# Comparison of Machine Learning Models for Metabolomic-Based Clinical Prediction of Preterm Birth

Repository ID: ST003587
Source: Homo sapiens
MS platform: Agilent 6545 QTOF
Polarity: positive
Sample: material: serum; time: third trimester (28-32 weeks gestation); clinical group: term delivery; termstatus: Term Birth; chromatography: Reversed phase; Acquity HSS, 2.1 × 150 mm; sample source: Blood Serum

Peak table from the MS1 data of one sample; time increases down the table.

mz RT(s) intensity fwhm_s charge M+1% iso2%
180.101 466 6.5e2 4 - - -
329.194 466 4.4e2 3 - - -
119.960 466 5.8e2 110 - - -
304.284 466 1.6e3 3 - - -
441.209 466 9.4e2 4 - - -
255.168 468 1.6e3 4 - - -
316.188 468 7.2e2 4 - - -
363.213 468 5.2e2 6 - - -
437.177 468 9.7e2 4 - - -
283.151 469 5.8e2 9 - - -
435.197 469 5.2e2 2 - - -
313.161 469 5.2e2 4 - - -
172.169 470 1.0e3 4 - - -
70.012 470 2.7e3 122 - - -
405.187 470 2.0e3 3 - - -
281.172 470 9.4e2 7 - - -
208.065 470 6.2e2 4 - - -
295.188 470 4.2e2 2 - - -
180.136 471 1.8e3 4 - - -
244.263 471 2.7e3 4 1 17 -
253.177 471 2.6e3 3 1 16 -
251.125 471 2.0e3 4 - - -
483.255 471 1.0e3 11 - - -
209.114 471 6.0e2 9 - - -
139.581 471 5.2e2 3 - - -
247.167 472 7.2e2 4 - - -
579.853 472 4.6e2 8 - - -
293.136 473 9.1e2 5 - - -
557.339 473 8.4e2 11 - - -
200.164 473 3.9e2 2 - - -
411.197 473 5.8e2 5 - - -
404.268 473 4.9e2 12 - - -
304.284 474 1.6e3 4 - - -
491.313 474 1.8e3 11 1 21 -
535.337 474 1.2e3 11 - - -
448.294 474 5.6e2 11 - - -
601.365 474 5.2e2 9 - - -
340.283 474 4.2e2 6 - - -
403.265 474 2.5e3 10 - - -
579.362 474 9.6e2 11 - - -
623.389 474 6.3e2 10 - - -
442.336 474 3.9e2 12 - - -
513.313 475 1.1e3 10 2 62 -
359.239 475 8.4e2 8 - - -
535.828 475 5.6e2 7 - - -
322.200 475 5.3e2 4 - - -
89.940 475 4.4e2 31 - - -
447.290 475 2.4e3 10 - - -
286.274 475 6.7e2 8 - - -
557.841 475 5.3e2 9 - - -
295.151 475 1.8e3 4 1 18 -
491.801 475 5.9e2 10 - - -
488.822 475 4.8e2 7 - - -
425.182 475 5.5e2 4 - - -
583.254 475 5.1e2 3 - - -
315.213 476 9.3e2 5 - - -
178.515 476 6.4e2 4 - - -
238.180 476 3.9e2 3 - - -
219.047 476 2.3e3 4 1 13 -
510.835 476 4.0e2 8 - - -
302.999 477 1.3e3 3 - - -
150.016 477 1.0e3 3 - - -
147.011 477 7.6e2 4 - - -
328.151 477 7.6e2 3 - - -
236.073 477 7.1e2 5 - - -
459.068 477 7.0e2 4 - - -
162.039 477 6.2e2 4 - - -
180.012 477 5.8e2 4 - - -
175.024 477 5.2e2 4 - - -
266.520 477 4.8e2 2 - - -
238.021 477 2.7e3 3 2 27 -
258.534 477 2.5e3 3 2 29 -
179.014 477 1.3e3 4 2 33 -
469.287 477 1.1e3 12 - - -
347.040 477 1.0e3 2 2 36 -
138.006 477 7.9e2 4 - - -
198.973 477 6.4e2 4 - - -
150.513 477 4.5e2 2 - - -
171.027 477 6.5e2 4 - - -
339.177 477 5.7e2 7 - - -
95.049 477 4.8e2 4 - - -
177.516 478 4.0e2 5 - - -
303.156 478 8.4e2 4 - - -
309.130 478 4.2e2 7 - - -
345.203 478 5.3e2 22 - - -
447.776 478 4.7e2 12 - - -
367.210 479 1.2e3 3 - - -
385.221 479 1.5e3 4 1 23 -
301.252 479 7.3e2 3 - - -
469.788 479 6.2e2 9 - - -
212.088 479 6.2e2 4 - - -
466.808 479 4.2e2 9 - - -
439.229 480 1.1e3 4 - - -
172.169 480 2.4e3 4 - - -
294.203 480 4.8e2 4 - - -
425.762 480 4.7e2 10 - - -
249.206 481 5.6e2 4 - - -
277.141 481 2.4e3 4 1 20 -
286.274 481 1.7e3 4 1 20 -
205.120 481 8.1e2 4 - - -
425.260 481 8.5e2 11 - - -
369.187 482 4.5e2 7 - - -
88.509 482 4.3e2 17 - - -
223.130 483 5.3e2 10 - - -
225.148 483 1.2e3 3 - - -
247.130 483 1.7e3 4 - - -
128.951 483 8.0e2 115 - - -
272.258 484 4.8e2 3 - - -
101.949 484 4.7e2 118 - - -
249.146 484 1.6e3 10 - - -
332.182 484 9.0e2 3 - - -
297.167 484 4.5e2 5 - - -
61.508 484 4.3e2 38 - - -
122.097 484 4.0e2 9 - - -
289.141 485 1.0e3 3 - - -
251.162 485 4.7e2 7 - - -
209.154 485 1.1e3 4 - - -
353.193 485 8.6e2 5 - - -
78.998 485 7.7e2 132 - - -
135.945 485 6.6e2 86 - - -
321.145 485 5.0e2 2 - - -
311.182 485 4.5e2 6 - - -
307.187 486 9.1e2 4 - - -
349.161 486 6.4e2 4 - - -
359.182 486 4.0e2 11 - - -
212.089 487 6.3e2 3 - - -
330.166 487 7.6e2 4 - - -
385.221 487 4.7e2 4 - - -
417.244 487 4.5e2 7 - - -
178.122 487 4.8e2 5 - - -
425.213 488 8.6e2 4 - - -
267.120 488 8.3e2 5 - - -
265.104 488 1.5e3 5 - - -
156.578 488 3.9e2 3 - - -
347.218 488 5.7e2 4 - - -
325.161 489 3.9e2 16 - - -
102.970 489 1.6e3 133 - - -
233.114 490 1.8e3 5 - - -
305.172 490 4.2e2 21 - - -
286.274 490 1.5e3 4 1 21 -
307.151 491 5.6e2 13 - - -
299.182 491 2.4e3 3 - - -
257.070 491 7.6e2 4 - - -
393.187 491 6.6e2 4 - - -
373.218 491 4.1e2 4 - - -
494.283 492 4.6e2 2 - - -
488.268 492 4.1e2 2 - - -
414.299 492 1.9e3 3 1 26 -
265.147 492 7.1e2 3 - - -
450.320 492 1.8e3 3 1 25 -
432.309 492 1.5e3 3 1 25 -
219.135 492 5.2e2 10 - - -
630.386 492 4.3e2 9 2 75 -
244.638 493 8.8e2 4 2 39 -
179.142 493 5.3e2 4 - - -
347.266 493 4.0e2 1 - - -
302.305 493 2.6e3 4 1 16 -
299.146 493 1.8e3 4 - - -
586.861 493 4.8e2 10 - - -
240.121 494 1.1e3 5 - - -
255.099 494 4.2e2 4 - - -
323.145 494 4.0e2 14 - - -
608.373 494 6.0e2 11 2 65 -
233.151 494 8.0e2 6 - - -
586.359 494 6.8e2 11 - - -
253.140 494 4.4e2 5 - - -
291.156 495 4.3e2 7 - - -
404.206 495 1.1e3 3 - - -
176.142 495 5.9e2 3 - - -
235.130 495 4.0e2 3 - - -
432.237 495 5.6e2 3 - - -
455.224 495 5.3e2 4 - - -
387.179 496 1.6e3 4 1 28 -
425.135 496 1.5e3 4 1 20 -
316.188 496 7.4e2 4 - - -
189.090 496 6.0e2 4 - - -
564.347 497 9.7e2 9 2 48 -
207.135 497 9.6e2 4 - - -
92.503 497 4.2e2 6 - - -
291.206 497 4.1e2 3 - - -
396.240 497 4.6e2 11 - - -
405.187 497 2.0e3 5 - - -
295.151 497 5.3e2 8 - - -
439.229 497 4.9e2 4 - - -
86.517 497 4.0e2 27 - - -
285.206 498 4.3e2 3 - - -
374.226 498 4.1e2 11 - - -
335.182 498 1.6e3 4 1 21 -
259.130 498 1.0e3 8 - - -
542.334 499 8.0e2 11 2 59 -
520.822 499 5.2e2 10 - - -
126.075 500 7.6e2 4 - - -
125.986 501 1.0e3 132 - - -
520.321 501 9.1e2 11 - - -
307.114 501 9.0e2 4 - - -
681.436 501 5.5e2 17 - - -
280.189 501 7.8e2 7 - - -
517.843 501 4.1e2 5 - - -
498.308 501 8.5e2 9 2 55 -
393.187 502 6.1e2 5 - - -
